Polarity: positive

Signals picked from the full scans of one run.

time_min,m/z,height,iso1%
15.42,422.378,7.4e1,-
15.42,513.422,5.8e1,-
15.42,527.432,5.5e1,-
15.42,539.531,5.2e1,-
15.42,674.669,4.1e1,-
15.42,393.327,3.6e1,-
15.43,540.446,7.9e1,-
15.43,620.615,7.9e1,-
15.43,468.386,7.1e1,-
15.43,491.434,5.7e1,-
15.43,449.392,4.6e1,-
15.43,603.563,4.5e1,-
15.43,434.377,3.6e1,-
15.44,479.439,6.6e1,-
15.44,503.434,6.4e1,-
15.44,476.416,5.5e1,-
15.45,466.435,1.0e2,-
15.45,223.990,9.8e1,-
15.45,498.409,8.9e1,-
15.45,660.655,4.9e1,-
15.45,394.347,4.3e1,-
15.45,623.641,4.3e1,-
15.45,302.908,3.7e1,-
15.45,426.408,3.5e1,-
15.45,541.561,3.3e1,-
15.46,466.430,1.2e2,-
15.46,366.325,7.1e1,-
15.46,746.584,6.9e1,47
15.46,659.541,6.8e1,-
15.46,547.506,6.2e1,-
15.46,790.591,5.0e1,-
15.46,585.487,4.4e1,-
15.46,363.290,4.2e1,-
15.46,378.352,4.0e1,-
15.46,513.532,3.4e1,-
15.47,576.556,8.7e1,-
15.47,154.990,5.3e1,-
15.47,457.353,4.7e1,-
15.47,302.901,3.6e1,-
15.48,452.412,1.1e2,-
15.48,518.475,1.1e2,-
15.48,498.507,7.9e1,-
15.48,408.367,7.5e1,-
15.48,101.510,6.6e1,-
15.48,554.466,6.0e1,-
15.48,515.433,5.4e1,-
15.48,644.504,5.2e1,-
15.48,650.662,5.1e1,-
15.48,273.175,3.4e1,-
15.48,103.962,3.3e1,-
15.48,546.505,1.1e2,-
15.48,532.494,1.1e2,-
15.48,410.362,1.0e2,-
15.48,243.889,1.0e2,-
15.48,646.644,5.9e1,-
15.48,644.624,5.4e1,-
15.48,282.278,4.1e1,-
15.48,286.910,3.7e1,-
15.48,412.384,3.2e1,-
15.49,542.453,9.0e1,-
15.49,574.540,8.6e1,-
15.49,530.473,8.5e1,-
15.49,582.599,5.9e1,-
15.49,703.545,4.7e1,-
15.49,555.465,4.6e1,-
15.49,407.342,4.6e1,-
15.49,621.617,4.5e1,-
15.49,391.285,4.5e1,-
15.49,654.593,4.1e1,-
15.49,707.494,3.8e1,-
15.49,629.522,3.2e1,-
15.50,526.537,7.9e1,49
15.50,622.640,7.8e1,-
15.50,527.434,5.9e1,-
15.50,582.608,4.9e1,-
15.50,631.607,3.6e1,-
15.50,575.426,3.5e1,-
15.51,540.553,1.0e2,-
15.51,594.606,9.4e1,-
15.51,533.498,7.7e1,-
15.51,615.514,7.3e1,-
15.51,145.959,6.3e1,-
15.51,459.356,5.8e1,-
15.51,368.317,3.8e1,-
15.51,352.310,3.8e1,-
15.51,500.528,3.6e1,-
15.51,429.320,3.3e1,-
15.52,535.504,8.6e1,-
15.52,512.524,8.2e1,-
15.52,634.635,8.1e1,-
15.52,632.620,7.5e1,-
15.52,461.382,4.7e1,-
15.52,273.170,3.9e1,-
15.52,652.670,3.1e1,-
15.53,271.279,1.0e2,-
15.53,554.571,7.0e1,-
15.53,602.563,6.9e1,-
15.53,422.370,6.7e1,-
15.53,591.571,5.9e1,-
15.53,447.362,5.6e1,-
15.53,553.555,5.1e1,-
15.53,635.646,3.8e1,-
15.53,661.650,3.8e1,-
15.53,514.440,3.7e1,-
15.53,141.989,1.0e2,-
15.53,482.405,7.8e1,-
15.53,547.508,7.8e1,-
15.53,511.505,7.6e1,-
15.53,505.450,5.9e1,-
15.53,341.934,3.8e1,-
15.53,619.611,3.7e1,-
15.53,434.367,3.6e1,-
15.53,630.486,3.5e1,-
15.53,744.600,3.4e1,-
15.53,163.994,3.2e1,-
15.53,156.993,3.1e1,-
15.53,442.447,3.1e1,-
15.54,542.441,9.7e1,-
15.54,113.968,7.2e1,-
15.54,519.476,7.2e1,-
15.54,313.908,4.6e1,-
15.54,474.396,4.4e1,-
15.54,596.509,3.7e1,-
15.54,188.979,3.2e1,-
15.55,424.370,9.7e1,-
15.55,495.468,9.7e1,-
15.55,485.395,7.3e1,-
15.55,598.516,6.5e1,-
15.55,486.401,4.8e1,-
15.55,647.628,4.1e1,-
15.55,349.293,3.2e1,-
15.56,490.436,7.2e1,-
15.56,447.374,5.3e1,-
15.56,499.512,3.6e1,-
15.57,509.489,8.7e1,-
15.57,602.573,7.0e1,-
15.57,401.298,6.8e1,-
15.57,553.564,6.0e1,-
15.57,638.658,5.4e1,-
15.57,368.313,4.1e1,-
15.57,569.591,4.0e1,-
15.57,688.687,3.7e1,-
15.57,322.299,3.5e1,-
15.57,485.492,3.2e1,-
15.57,458.360,3.2e1,-
15.57,137.968,3.2e1,-
15.58,521.486,8.6e1,-
15.58,436.390,7.3e1,-
15.58,464.423,7.3e1,-
15.58,443.343,6.5e1,-
15.58,577.554,6.2e1,-
15.58,103.960,3.9e1,-
15.58,282.283,3.6e1,-
15.58,489.342,3.5e1,-
15.58,577.412,3.2e1,-
15.59,498.406,9.8e1,49
15.59,438.397,9.4e1,-
15.59,608.619,8.9e1,55
15.59,493.460,8.4e1,-
15.59,503.433,6.2e1,-
15.59,596.620,6.1e1,-
15.59,149.029,5.0e1,-
15.59,471.363,4.5e1,-
15.59,354.298,4.4e1,-
15.59,438.391,9.1e1,-
15.59,549.528,7.7e1,-
15.59,545.485,6.8e1,-
15.59,437.382,6.3e1,-
15.59,555.468,5.8e1,-
15.59,463.405,5.4e1,-
15.59,433.356,4.9e1,-
15.59,678.679,4.7e1,-
15.59,397.344,4.6e1,-
15.59,363.293,4.3e1,-
15.59,661.663,3.4e1,-
15.59,431.336,3.3e1,-
15.59,804.619,3.2e1,-
15.60,608.608,8.4e1,-
15.60,636.648,5.9e1,-
15.60,460.388,5.3e1,-
15.60,716.571,4.9e1,-
15.60,462.411,4.6e1,-
15.60,533.376,4.4e1,-
15.60,623.638,4.2e1,-
15.60,419.341,4.1e1,-
15.60,747.581,3.6e1,-
15.61,574.543,1.0e2,-
15.61,593.589,6.0e1,-
15.61,357.262,5.9e1,-
15.61,425.371,5.6e1,-
15.61,626.569,4.7e1,-
15.61,286.910,4.3e1,-
15.62,558.504,8.1e1,-
15.62,484.493,7.9e1,-
15.62,495.477,7.6e1,-
15.62,366.325,7.5e1,-
15.62,453.414,7.5e1,-
15.62,630.596,6.9e1,-
15.62,479.439,6.7e1,-
15.62,380.332,6.1e1,-
